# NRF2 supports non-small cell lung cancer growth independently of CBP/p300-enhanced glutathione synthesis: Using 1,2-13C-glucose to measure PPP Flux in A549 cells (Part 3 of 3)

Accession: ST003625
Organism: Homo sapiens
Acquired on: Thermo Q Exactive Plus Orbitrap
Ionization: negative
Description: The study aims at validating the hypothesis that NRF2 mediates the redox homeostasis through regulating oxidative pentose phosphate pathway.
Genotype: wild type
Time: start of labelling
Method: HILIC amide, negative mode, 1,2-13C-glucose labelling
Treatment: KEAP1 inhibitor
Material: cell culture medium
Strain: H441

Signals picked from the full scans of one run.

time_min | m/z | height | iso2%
4.49 | 118.926 | 3.5e5 | -
4.49 | 242.705 | 3.0e5 | -
4.49 | 363.554 | 2.6e5 | -
4.49 | 342.567 | 2.1e5 | -
4.49 | 140.962 | 1.8e5 | -
4.49 | 410.585 | 1.8e5 | -
4.49 | 146.907 | 1.6e5 | -
4.49 | 121.040 | 1.1e5 | -
4.49 | 557.593 | 1.0e5 | -
4.49 | 96.008 | 1.0e5 | -
4.49 | 164.004 | 8.6e4 | -
4.49 | 370.060 | 8.4e4 | -
4.49 | 169.122 | 7.3e4 | -
4.49 | 345.025 | 7.0e4 | -
4.49 | 310.036 | 2.7e5 | -
4.49 | 248.846 | 1.3e5 | -
4.49 | 381.881 | 1.2e5 | -
4.49 | 320.572 | 9.1e4 | -
4.49 | 279.000 | 8.6e4 | -
4.49 | 266.046 | 7.3e4 | -
4.50 | 238.870 | 8.5e4 | -
4.50 | 225.186 | 7.8e4 | -
4.50 | 267.233 | 7.1e4 | -
4.50 | 125.899 | 2.1e5 | -
4.50 | 155.006 | 7.5e4 | -
4.50 | 112.014 | 7.4e4 | -
4.51 | 365.565 | 7.0e5 | -
4.51 | 141.071 | 1.3e5 | -
4.51 | 249.103 | 8.9e4 | -
4.51 | 169.992 | 7.7e4 | -
4.51 | 160.892 | 7.0e4 | -
4.52 | 376.406 | 2.6e5 | -
4.52 | 364.549 | 1.3e5 | -
4.52 | 95.980 | 8.8e4 | -
4.52 | 197.154 | 7.9e4 | -
4.52 | 381.734 | 1.8e5 | -
4.52 | 573.105 | 1.7e5 | -
4.52 | 87.044 | 9.9e4 | -
4.52 | 276.582 | 9.7e4 | -
4.52 | 144.066 | 7.8e4 | -
4.53 | 311.020 | 4.6e5 | -
4.53 | 203.022 | 1.3e5 | -
4.53 | 731.135 | 8.2e4 | -
4.53 | 361.020 | 1.7e5 | -
4.53 | 100.932 | 8.2e4 | -
4.53 | 124.990 | 7.6e4 | -
4.53 | 382.402 | 7.5e4 | -
4.53 | 248.986 | 1.6e5 | -
4.53 | 414.743 | 1.2e5 | -
4.53 | 171.873 | 1.1e5 | -
4.53 | 363.068 | 9.7e4 | -
4.53 | 298.060 | 7.4e4 | -
4.54 | 180.006 | 1.5e5 | -
4.54 | 211.170 | 8.1e4 | -
4.54 | 169.877 | 2.9e5 | -
4.54 | 125.899 | 2.4e5 | -
4.54 | 217.011 | 1.7e5 | -
4.54 | 143.020 | 1.7e5 | -
4.54 | 216.991 | 8.1e4 | -
4.55 | 116.933 | 4.3e5 | -
4.55 | 364.046 | 4.1e5 | -
4.55 | 557.091 | 8.3e4 | -
4.55 | 378.568 | 7.8e4 | -
4.55 | 199.097 | 7.4e4 | -
4.55 | 565.113 | 1.0e5 | -
4.55 | 154.938 | 8.7e4 | -
4.56 | 125.042 | 6.9e5 | -
4.56 | 372.068 | 2.2e5 | -
4.56 | 416.413 | 1.8e5 | -
4.56 | 407.081 | 1.7e5 | -
4.56 | 103.002 | 1.6e5 | -
4.56 | 116.886 | 1.0e5 | -
4.56 | 414.409 | 9.8e4 | -
4.56 | 544.102 | 9.5e4 | -
4.56 | 369.726 | 7.2e4 | -
4.57 | 130.991 | 2.0e5 | -
4.57 | 423.741 | 7.4e4 | -
4.58 | 178.972 | 2.5e5 | -
4.58 | 416.748 | 1.3e5 | -
4.58 | 116.971 | 7.8e4 | -
4.58 | 94.029 | 7.0e4 | -
4.58 | 143.915 | 1.0e5 | -
4.59 | 174.992 | 1.9e5 | -
4.59 | 143.020 | 1.5e5 | -
4.59 | 370.060 | 9.0e4 | -
4.60 | 117.927 | 1.4e6 | -
4.60 | 249.100 | 1.2e5 | -
4.60 | 155.007 | 8.4e4 | -
4.60 | 133.922 | 8.1e4 | -
4.60 | 158.988 | 7.2e4 | -
4.60 | 78.958 | 5.1e5 | -
4.60 | 116.933 | 3.7e5 | -
4.60 | 238.950 | 7.3e4 | -
4.61 | 125.899 | 2.6e5 | -
4.61 | 116.923 | 8.0e4 | -
4.61 | 155.064 | 8.3e4 | -
4.62 | 244.357 | 2.7e5 | -
4.62 | 95.980 | 9.7e4 | -
4.62 | 372.061 | 8.4e4 | -
4.62 | 141.055 | 7.5e4 | -
